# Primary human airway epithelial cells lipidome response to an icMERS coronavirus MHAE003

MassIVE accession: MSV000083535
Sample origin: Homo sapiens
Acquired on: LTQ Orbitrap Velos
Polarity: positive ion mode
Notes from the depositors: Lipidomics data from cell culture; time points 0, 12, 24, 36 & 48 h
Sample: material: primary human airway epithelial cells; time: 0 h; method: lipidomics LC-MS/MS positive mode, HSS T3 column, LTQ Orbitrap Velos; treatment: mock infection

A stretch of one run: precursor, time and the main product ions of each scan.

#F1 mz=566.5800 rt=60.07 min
548.809 <100> 549.762 <32>

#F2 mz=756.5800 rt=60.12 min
394.434 <6> 615.161 <3> 615.874 <55> 736.968 <3> 737.894 <9>
738.871 <100> 739.565 <3>

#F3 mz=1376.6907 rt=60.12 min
643.300 <11> 697.076 <10> 702.092 <16> 763.079 <9> 891.205 <14>
978.830 <13> 1001.752 <9> 1030.677 <20> 1137.785 <11> 1151.291 <9>
1157.020 <9> 1173.125 <20> 1239.067 <100> 1253.886 <12> 1264.303 <10>
1312.002 <11> 1343.982 <16> 1370.119 <16>

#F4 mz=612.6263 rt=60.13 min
356.236 <3> 357.161 <3> 436.657 <5> 450.676 <6> 464.693 <6>
468.657 <18> 478.682 <5> 480.693 <3> 492.724 <4> 494.690 <4>
496.676 <15> 510.710 <18> 524.726 <19> 538.734 <14> 552.768 <7>
556.573 <7> 576.780 <5> 594.807 <100>

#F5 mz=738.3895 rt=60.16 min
266.283 <100> 267.287 <82> 268.290 <9> 294.314 <3> 295.317 <2>

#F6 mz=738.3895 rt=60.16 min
512.766 <3> 583.837 <5> 607.702 <10> 625.790 <4> 639.845 <3>
663.670 <100> 664.844 <4> 678.920 <3> 679.943 <2> 680.890 <3>
681.989 <4> 682.861 <6> 693.812 <5> 694.842 <16> 695.860 <25>
720.067 <11> 720.843 <13> 721.947 <5>

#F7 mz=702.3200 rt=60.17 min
364.442 <100> 365.384 <5> 392.473 <6> 584.823 <3> 645.717 <4>
683.950 <4> 684.795 <19>

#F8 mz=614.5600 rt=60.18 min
409.670 <5> 427.691 <7> 451.703 <5> 465.741 <5> 468.689 <5>
469.657 <13> 479.745 <5> 483.691 <8> 497.692 <14> 511.720 <13>
525.758 <15> 539.833 <16> 540.740 <5> 553.771 <8> 558.682 <20>
567.814 <4> 595.854 <100> 596.826 <44>

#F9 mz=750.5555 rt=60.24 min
184.126 <73> 185.183 <41> 186.192 <14> 361.410 <17> 587.754 <12>
607.751 <37> 608.890 <16> 609.805 <89> 626.321 <10> 627.003 <12>
649.896 <55> 663.615 <29> 690.009 <10> 706.976 <10> 707.797 <100>
732.251 <36> 733.065 <48> 733.947 <18>

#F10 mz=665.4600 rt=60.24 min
95.085 <3> 264.267 <9> 265.251 <5> 282.278 <21> 295.299 <8>
300.289 <11> 323.331 <6> 337.308 <7> 380.381 <5> 440.203 <8>
441.205 <7> 495.265 <11> 496.267 <65> 497.270 <100> 552.329 <41>
553.333 <96> 608.389 <8> 609.391 <28>

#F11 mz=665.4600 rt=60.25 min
552.511 <7> 553.502 <12> 607.676 <3> 608.627 <37> 609.598 <100>
646.820 <2> 647.867 <2>

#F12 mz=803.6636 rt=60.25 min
184.208 <100> 185.164 <5> 662.804 <3> 760.780 <12> 785.928 <28>

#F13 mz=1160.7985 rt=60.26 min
292.347 <42> 376.325 <57> 394.117 <23> 408.379 <22> 488.335 <23>
514.601 <31> 559.463 <22> 563.730 <25> 599.678 <92> 600.536 <100>
836.973 <24> 894.751 <22> 961.080 <37> 999.015 <36> 1021.816 <28>
1049.148 <63> 1070.327 <25> 1143.356 <61>

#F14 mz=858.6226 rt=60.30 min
184.145 <13> 184.995 <3> 197.053 <6> 246.219 <68> 247.111 <5>
603.871 <4> 673.913 <100> 674.660 <4> 697.081 <4> 717.902 <5>
733.882 <2> 747.010 <3> 799.113 <4> 800.135 <6> 800.948 <4>
840.328 <10> 840.974 <25> 841.896 <2>

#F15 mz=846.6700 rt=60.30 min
108.993 <4> 146.981 <9> 167.096 <4> 184.073 <100> 184.168 <15>
224.094 <4> 244.720 <4> 246.088 <13> 290.166 <6> 325.953 <6>
352.028 <4> 661.605 <34> 663.562 <7> 787.563 <6>

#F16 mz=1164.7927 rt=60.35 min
441.512 <15> 554.648 <16> 560.697 <47> 571.858 <18> 578.623 <23>
586.751 <25> 588.574 <18> 661.039 <16> 771.904 <18> 778.828 <14>
826.818 <15> 854.212 <16> 1003.111 <17> 1053.196 <31> 1105.144 <27>
1121.201 <24> 1133.403 <27> 1147.354 <100>

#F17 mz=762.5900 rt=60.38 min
184.073 <100> 185.077 <9> 186.077 <4> 292.299 <13> 762.581 <11>

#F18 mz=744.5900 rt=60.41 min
184.107 <64> 365.396 <5> 366.385 <2> 378.418 <2> 379.439 <4>
390.350 <2> 391.403 <3> 392.474 <2> 489.203 <5> 504.514 <5>
603.735 <100> 604.713 <2> 612.880 <6> 613.837 <11> 711.288 <3>
725.897 <4> 726.853 <10>

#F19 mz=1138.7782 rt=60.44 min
382.941 <35> 466.513 <45> 503.556 <63> 536.761 <31> 614.835 <31>
788.355 <44> 799.083 <50> 828.690 <34> 869.090 <35> 924.971 <34>
980.228 <35> 982.592 <44> 1027.252 <52> 1052.133 <46> 1079.251 <51>
1118.732 <35> 1121.310 <100> 1122.120 <42>

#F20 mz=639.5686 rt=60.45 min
217.260 <3> 483.685 <3> 485.797 <3> 497.710 <3> 501.588 <5>
527.621 <20> 565.750 <6> 579.859 <4> 581.920 <4> 583.621 <93>
584.572 <4> 591.861 <3> 597.727 <4> 603.759 <7> 604.777 <8>
620.892 <35> 621.834 <100> 622.831 <10>

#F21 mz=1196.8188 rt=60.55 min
568.604 <28> 575.730 <31> 584.955 <53> 593.367 <52> 608.531 <26>
612.862 <45> 636.447 <47> 711.153 <95> 847.954 <26> 873.096 <25>
930.240 <26> 1035.127 <56> 1081.573 <26> 1084.267 <29> 1085.196 <89>
1137.020 <36> 1160.479 <28> 1179.242 <100>

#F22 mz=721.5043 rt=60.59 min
184.182 <93> 371.227 <100> 372.044 <4> 579.788 <6> 580.847 <8>
661.910 <3> 665.760 <4> 702.964 <10> 703.913 <18> 704.817 <5>

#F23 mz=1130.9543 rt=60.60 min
498.592 <12> 499.477 <17> 522.578 <18> 526.553 <10> 570.646 <8>
613.746 <9> 626.967 <37> 644.886 <100> 662.849 <8> 761.953 <19>
807.108 <18> 951.375 <7> 969.082 <85> 970.140 <27> 976.249 <7>
1019.090 <54> 1019.955 <8> 1113.443 <15>

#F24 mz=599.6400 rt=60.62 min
132.138 <20> 468.513 <100> 580.628 <3> 599.645 <18>

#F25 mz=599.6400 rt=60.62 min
468.723 <100> 469.446 <7> 580.883 <5> 581.794 <3>

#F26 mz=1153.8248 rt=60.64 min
451.439 <27> 480.403 <31> 550.803 <38> 557.667 <32> 575.654 <60>
593.605 <90> 630.372 <26> 666.801 <52> 667.773 <58> 785.178 <28>
789.909 <49> 979.936 <28> 991.989 <50> 1041.900 <100> 1069.489 <28>
1078.013 <30> 1097.408 <35> 1136.349 <85>

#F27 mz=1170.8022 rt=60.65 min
361.426 <17> 610.700 <24> 635.805 <22> 667.109 <18> 683.991 <28>
684.927 <62> 693.863 <19> 847.069 <60> 931.161 <17> 1008.795 <100>
1035.512 <28> 1055.865 <26> 1059.147 <17> 1093.483 <21> 1152.481 <26>
1153.180 <72> 1154.217 <16> 1155.092 <20>

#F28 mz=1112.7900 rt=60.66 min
498.831 <34> 502.465 <22> 508.661 <48> 525.573 <16> 528.534 <15>
544.870 <15> 554.506 <20> 689.920 <18> 720.754 <28> 846.956 <16>
924.956 <30> 1001.095 <34> 1025.231 <30> 1053.444 <17> 1066.287 <15>
1077.247 <22> 1085.207 <25> 1095.103 <100>

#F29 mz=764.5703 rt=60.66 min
95.085 <6> 97.101 <3> 100.112 <3> 102.128 <3> 109.101 <4>
120.966 <4> 123.116 <2> 125.000 <7> 135.116 <2> 164.007 <2>
184.073 <100> 185.077 <22> 186.077 <14> 292.299 <23> 293.302 <24>
294.306 <5> 365.341 <29>

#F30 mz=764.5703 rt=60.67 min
184.165 <100> 185.196 <28> 186.190 <10> 577.829 <8> 578.846 <12>
579.823 <59> 623.946 <18> 663.766 <13> 664.815 <10> 665.673 <21>
706.932 <12> 707.882 <8> 708.840 <10> 720.951 <9> 721.804 <70>
729.031 <9> 746.004 <34> 746.974 <59>

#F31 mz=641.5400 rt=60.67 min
510.820 <2> 581.823 <3> 585.637 <9> 604.915 <2> 605.829 <8>
622.849 <33> 623.870 <100> 624.926 <2>

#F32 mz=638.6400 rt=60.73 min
283.335 <20> 300.376 <4> 337.366 <3> 454.721 <2> 508.745 <3>
522.728 <2> 550.768 <3> 576.806 <5> 580.702 <3> 582.666 <4>
602.858 <4> 603.718 <16> 604.828 <3> 620.094 <10> 620.854 <100>
621.768 <25>

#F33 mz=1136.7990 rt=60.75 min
411.779 <45> 463.026 <33> 527.213 <36> 551.462 <28> 592.471 <46>
630.881 <68> 631.756 <66> 651.004 <71> 759.600 <55> 813.003 <33>
860.386 <30> 975.004 <40> 1010.959 <56> 1037.770 <60> 1077.343 <28>
1083.836 <27> 1119.155 <100> 1120.058 <29>

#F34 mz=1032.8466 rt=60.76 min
422.390 <15> 430.398 <13> 448.350 <15> 468.893 <16> 502.148 <12>
564.789 <82> 565.813 <100> 603.881 <16> 694.792 <19> 748.982 <12>
845.904 <13> 853.200 <14> 897.898 <13> 903.096 <13> 913.067 <15>
921.190 <16> 977.842 <12> 1015.224 <72>

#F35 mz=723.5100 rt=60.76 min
184.139 <43> 185.038 <17> 480.733 <12> 565.867 <16> 599.905 <17>
611.770 <15> 621.684 <26> 622.723 <37> 663.788 <12> 664.835 <69>
665.853 <20> 666.932 <24> 667.780 <79> 677.926 <38> 678.800 <98>
705.124 <100> 705.946 <83> 706.650 <67>

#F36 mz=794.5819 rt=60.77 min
95.085 <4> 106.913 <3> 120.966 <42> 145.997 <5> 146.981 <17>
164.008 <68> 184.073 <100> 262.251 <3> 279.268 <3> 306.313 <3>
467.252 <5> 589.558 <4> 631.565 <53> 632.628 <6> 653.546 <70>
671.556 <4> 735.531 <13> 751.524 <9>

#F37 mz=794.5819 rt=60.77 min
184.097 <8> 404.393 <5> 528.479 <4> 607.914 <4> 614.862 <8>
621.888 <4> 631.793 <5> 632.902 <11> 639.675 <19> 653.747 <92>
670.840 <4> 671.753 <9> 735.672 <74> 736.532 <6> 751.146 <11>
751.756 <100> 752.586 <5> 776.901 <18>

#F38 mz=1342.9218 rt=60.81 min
316.018 <30> 394.034 <26> 480.944 <28> 514.143 <29> 551.098 <35>
622.707 <31> 761.097 <43> 769.684 <38> 866.888 <72> 887.435 <30>
1029.206 <41> 1189.373 <26> 1232.644 <51> 1269.538 <72> 1286.762 <100>
1293.544 <55> 1309.226 <80> 1327.232 <32>

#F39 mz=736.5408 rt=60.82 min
184.073 <25> 185.077 <6> 186.077 <2> 266.284 <19> 294.315 <100>

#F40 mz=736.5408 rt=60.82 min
184.222 <72> 185.179 <19> 295.114 <33> 448.483 <13> 637.839 <11>
663.654 <100> 664.704 <14> 673.916 <9> 675.955 <23> 677.037 <20>
678.875 <10> 679.792 <12> 680.835 <14> 693.778 <11> 701.883 <14>
717.901 <28> 718.913 <45> 719.877 <19>

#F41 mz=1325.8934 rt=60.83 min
576.187 <21> 666.859 <22> 699.519 <25> 723.831 <67> 765.478 <25>
773.004 <27> 823.884 <19> 1042.124 <23> 1085.217 <21> 1109.150 <21>
1188.654 <36> 1262.478 <21> 1266.287 <100> 1270.764 <38> 1277.875 <30>
1291.596 <20> 1293.485 <19> 1308.453 <46>

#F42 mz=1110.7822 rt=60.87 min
370.357 <31> 436.344 <27> 497.448 <51> 505.678 <39> 552.505 <45>
561.941 <55> 618.075 <49> 624.779 <81> 648.592 <34> 785.099 <33>
787.002 <76> 849.012 <36> 877.475 <69> 976.026 <100> 978.238 <56>
999.359 <52> 1051.018 <44> 1093.201 <27>

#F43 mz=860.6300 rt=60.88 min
246.240 <100> 247.142 <13> 521.488 <10> 594.546 <11> 640.957 <13>
673.862 <14> 674.959 <8> 675.866 <97> 677.019 <10> 719.908 <45>
773.916 <16> 801.143 <28> 801.898 <36> 802.988 <19> 824.915 <11>
842.213 <20> 843.151 <44> 844.111 <21>

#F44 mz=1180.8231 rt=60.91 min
457.495 <19> 576.774 <13> 593.458 <18> 612.772 <13> 614.458 <13>
677.150 <18> 694.899 <100> 804.476 <13> 816.987 <15> 883.077 <18>
952.896 <20> 1018.683 <30> 1019.332 <23> 1042.064 <19> 1107.155 <16>
1149.331 <15> 1159.167 <19> 1163.193 <46>

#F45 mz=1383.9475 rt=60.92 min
299.271 <20> 612.867 <14> 635.641 <26> 668.620 <16> 735.912 <15>
772.966 <100> 773.820 <16> 786.856 <35> 787.998 <15> 817.000 <27>
877.023 <19> 1025.195 <21> 1040.878 <26> 1074.083 <14> 1200.905 <14>
1229.998 <16> 1233.463 <19> 1349.265 <28>

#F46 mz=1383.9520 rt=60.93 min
596.964 <22> 772.959 <100> 773.890 <17> 789.054 <60> 789.832 <18>
800.083 <17> 811.899 <31> 990.576 <27> 999.484 <17> 1106.290 <27>
1172.000 <17> 1179.993 <23> 1181.283 <16> 1285.496 <19> 1287.162 <31>
1311.424 <18> 1343.934 <19> 1373.175 <27>

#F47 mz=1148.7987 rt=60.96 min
522.579 <37> 536.576 <43> 561.376 <51> 644.990 <100> 653.610 <28>
661.990 <52> 662.871 <42> 810.621 <42> 825.079 <48> 861.986 <55>
890.124 <43> 970.143 <33> 1035.430 <70> 1037.435 <32> 1077.000 <28>
1112.761 <29> 1126.638 <35> 1131.208 <62>

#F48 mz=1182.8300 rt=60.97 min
248.040 <38> 294.240 <31> 578.779 <59> 580.547 <43> 597.965 <27>
598.847 <29> 624.669 <33> 677.968 <70> 696.058 <100> 696.994 <56>
819.158 <32> 847.559 <48> 918.395 <53> 983.137 <27> 1021.184 <97>
1123.358 <41> 1139.968 <57> 1165.119 <63>

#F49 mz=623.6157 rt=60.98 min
95.086 <16> 264.267 <32> 265.267 <21> 282.280 <37> 283.281 <25>
294.315 <16> 296.292 <17> 296.331 <20> 300.291 <37> 300.327 <20>
301.292 <19> 310.312 <12> 366.372 <19> 511.259 <42> 567.323 <43>
604.641 <59> 605.561 <13> 605.647 <100>

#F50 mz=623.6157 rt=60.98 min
310.665 <3> 511.233 <3> 565.794 <100> 566.856 <7> 567.568 <54>
568.191 <5> 576.903 <2> 578.928 <5> 587.784 <3> 604.884 <53>
605.892 <94> 606.911 <14>

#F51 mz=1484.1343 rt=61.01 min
364.397 <20> 365.405 <11> 392.437 <44> 589.806 <10> 590.810 <12>
613.727 <14> 614.756 <13> 730.774 <58> 731.780 <44> 732.625 <7>
754.884 <92> 755.818 <100> 781.906 <9> 977.098 <10> 978.211 <24>
980.345 <6> 981.181 <9> 982.263 <23>

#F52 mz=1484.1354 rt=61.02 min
364.431 <18> 391.803 <6> 392.430 <32> 486.534 <5> 490.495 <3>
589.734 <11> 613.719 <16> 729.661 <4> 730.849 <56> 731.532 <2>
736.853 <6> 754.766 <100> 780.940 <4> 953.313 <2> 977.123 <15>
980.377 <3> 981.223 <20> 1005.185 <3>

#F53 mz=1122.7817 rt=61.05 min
502.521 <12> 517.466 <12> 562.500 <15> 606.133 <9> 616.076 <11>
628.048 <15> 692.061 <20> 811.732 <13> 875.802 <14> 928.282 <15>
959.032 <10> 981.939 <14> 985.745 <9> 1011.288 <22> 1012.702 <10>
1017.903 <10> 1044.837 <9> 1105.183 <100>

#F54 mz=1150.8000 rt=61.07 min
522.588 <90> 539.613 <46> 562.886 <26> 568.581 <30> 574.706 <24>
665.438 <25> 711.014 <27> 804.672 <22> 836.950 <26> 893.001 <69>
918.125 <26> 927.077 <23> 995.160 <30> 1038.244 <47> 1039.316 <100>
1092.235 <33> 1094.705 <50> 1133.358 <35>

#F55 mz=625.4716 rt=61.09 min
457.285 <3> 513.348 <32> 569.410 <100> 625.473 <23>

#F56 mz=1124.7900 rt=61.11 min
227.937 <9> 521.417 <15> 522.524 <100> 523.610 <16> 537.555 <10>
538.952 <9> 635.715 <16> 709.081 <12> 719.242 <11> 811.237 <9>
877.513 <15> 893.166 <11> 940.802 <18> 1013.557 <14> 1053.327 <9>
1065.924 <25> 1083.366 <18> 1107.324 <17>

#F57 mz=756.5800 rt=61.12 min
95.085 <5> 97.101 <3> 109.101 <3> 121.101 <3> 135.116 <3>
184.073 <3> 292.299 <6> 293.283 <4> 339.288 <13> 363.288 <3>
364.292 <5> 365.296 <4> 367.320 <100> 390.275 <16> 393.296 <2>
418.307 <2>

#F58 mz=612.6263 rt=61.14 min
357.168 <3> 436.700 <3> 450.678 <4> 464.748 <4> 468.654 <6>
482.696 <8> 496.702 <12> 506.861 <3> 510.758 <6> 524.731 <6>
538.755 <5> 550.806 <3> 552.786 <8> 566.780 <8> 576.871 <4>
578.831 <5> 594.830 <100> 595.785 <3>

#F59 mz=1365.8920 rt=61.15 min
267.025 <42> 656.027 <49> 658.830 <67> 772.901 <64> 798.906 <55>
800.128 <38> 931.929 <38> 932.604 <45> 1006.547 <39> 1027.253 <64>
1030.838 <52> 1148.340 <60> 1160.080 <44> 1163.397 <39> 1204.336 <42>
1306.622 <100> 1347.438 <87> 1348.129 <48>

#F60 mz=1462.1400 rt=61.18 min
364.451 <10> 365.389 <5> 367.422 <3> 368.652 <5> 392.474 <22>
589.836 <14> 590.873 <18> 592.024 <4> 712.698 <3> 730.854 <75>
731.825 <100> 732.823 <53> 954.169 <9> 955.126 <9> 981.673 <7>
982.503 <16> 983.354 <14>

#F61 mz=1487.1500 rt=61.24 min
339.360 <8> 390.375 <40> 391.426 <10> 589.784 <10> 590.839 <8>
615.891 <18> 616.837 <20> 730.807 <52> 731.833 <47> 739.814 <7>
755.909 <8> 756.844 <100> 757.826 <79> 979.181 <12> 980.147 <27>
1007.134 <7> 1008.319 <17> 1103.458 <12>

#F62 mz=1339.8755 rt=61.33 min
337.075 <19> 568.902 <35> 744.895 <15> 746.933 <17> 772.899 <100>
773.872 <32> 774.914 <34> 814.123 <16> 867.844 <13> 978.022 <15>
1012.623 <13> 1119.111 <17> 1182.279 <12> 1221.119 <13> 1281.674 <12>
1287.453 <14> 1288.963 <27> 1322.537 <19>

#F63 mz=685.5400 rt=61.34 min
429.407 <22> 430.331 <40> 452.718 <18> 480.719 <11> 498.787 <13>
499.757 <13> 553.895 <16> 554.772 <13> 568.931 <72> 622.962 <32>
627.826 <17> 628.687 <31> 629.783 <31> 649.012 <36> 649.898 <16>
666.959 <97> 667.924 <100> 668.919 <12>

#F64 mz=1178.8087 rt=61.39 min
262.879 <24> 450.482 <31> 508.027 <23> 566.889 <42> 568.481 <32>
620.691 <23> 675.049 <37> 687.995 <19> 692.914 <24> 722.312 <18>
727.063 <22> 853.673 <21> 855.302 <23> 943.695 <18> 1016.003 <34>
1017.082 <84> 1067.336 <36> 1160.748 <100>

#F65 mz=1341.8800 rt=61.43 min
569.851 <9> 747.415 <13> 748.792 <23> 772.906 <34> 773.990 <30>
774.976 <100> 775.861 <31> 1015.729 <7> 1051.195 <11> 1058.088 <17>
1101.394 <12> 1139.152 <13> 1230.220 <7> 1280.834 <7> 1292.456 <8>
1296.332 <8> 1312.515 <10> 1320.926 <8>

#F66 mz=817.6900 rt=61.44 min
125.000 <6> 184.073 <100> 185.077 <22> 186.077 <20> 187.080 <4>

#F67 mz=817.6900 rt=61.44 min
184.198 <100> 185.152 <37> 186.135 <29> 187.166 <8> 632.007 <5>
632.828 <66> 633.444 <3> 719.976 <2> 758.843 <3> 759.968 <3>
799.892 <46> 800.942 <2>

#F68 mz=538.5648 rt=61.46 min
95.085 <4> 97.101 <4> 109.101 <3> 123.116 <3> 149.044 <3>
183.174 <10> 239.236 <100> 267.267 <99> 270.279 <3> 272.294 <4>
299.063 <3> 300.326 <5> 301.058 <6> 323.331 <4> 417.035 <4>
490.533 <3> 508.543 <15> 520.544 <38>

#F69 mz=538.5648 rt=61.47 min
183.234 <2> 254.286 <6> 281.303 <2> 283.257 <4> 477.782 <2>
478.655 <4> 480.692 <11> 492.866 <4> 503.706 <30> 505.142 <13>
508.711 <12> 519.900 <7> 520.713 <100> 521.436 <56>

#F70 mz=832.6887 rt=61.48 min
124.999 <3> 184.073 <100> 185.077 <12> 246.088 <11> 612.606 <6>
630.618 <3>

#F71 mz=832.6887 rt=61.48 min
184.124 <65> 185.189 <13> 246.146 <9> 309.329 <9> 355.208 <9>
390.352 <6> 416.416 <6> 518.013 <9> 630.777 <19> 631.889 <7>
647.741 <64> 670.811 <34> 773.942 <15> 774.956 <8> 803.574 <100>
814.872 <41> 815.988 <11> 823.733 <9>

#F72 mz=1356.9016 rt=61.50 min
596.899 <5> 597.839 <5> 744.981 <8> 745.941 <5> 752.640 <5>
756.700 <5> 758.844 <7> 760.835 <28> 761.949 <10> 772.956 <13>
773.745 <6> 787.964 <13> 788.890 <100> 789.972 <19> 980.989 <5>
1017.167 <5> 1233.432 <5> 1339.641 <9>

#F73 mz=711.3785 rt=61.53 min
340.156 <44> 566.853 <10> 577.830 <8> 581.004 <12> 586.782 <15>
590.877 <10> 591.813 <10> 612.880 <15> 652.912 <9> 653.874 <7>
654.725 <14> 655.755 <27> 665.602 <20> 666.806 <8> 674.728 <9>
692.941 <93> 693.899 <100> 694.582 <90>

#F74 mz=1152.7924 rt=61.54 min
332.334 <18> 469.540 <28> 523.504 <16> 538.602 <19> 550.466 <19>
551.446 <18> 631.081 <31> 648.908 <17> 666.989 <100> 715.548 <12>
810.945 <19> 829.250 <44> 988.850 <25> 1041.652 <20> 1065.404 <16>
1116.526 <15> 1134.507 <23> 1135.320 <26>
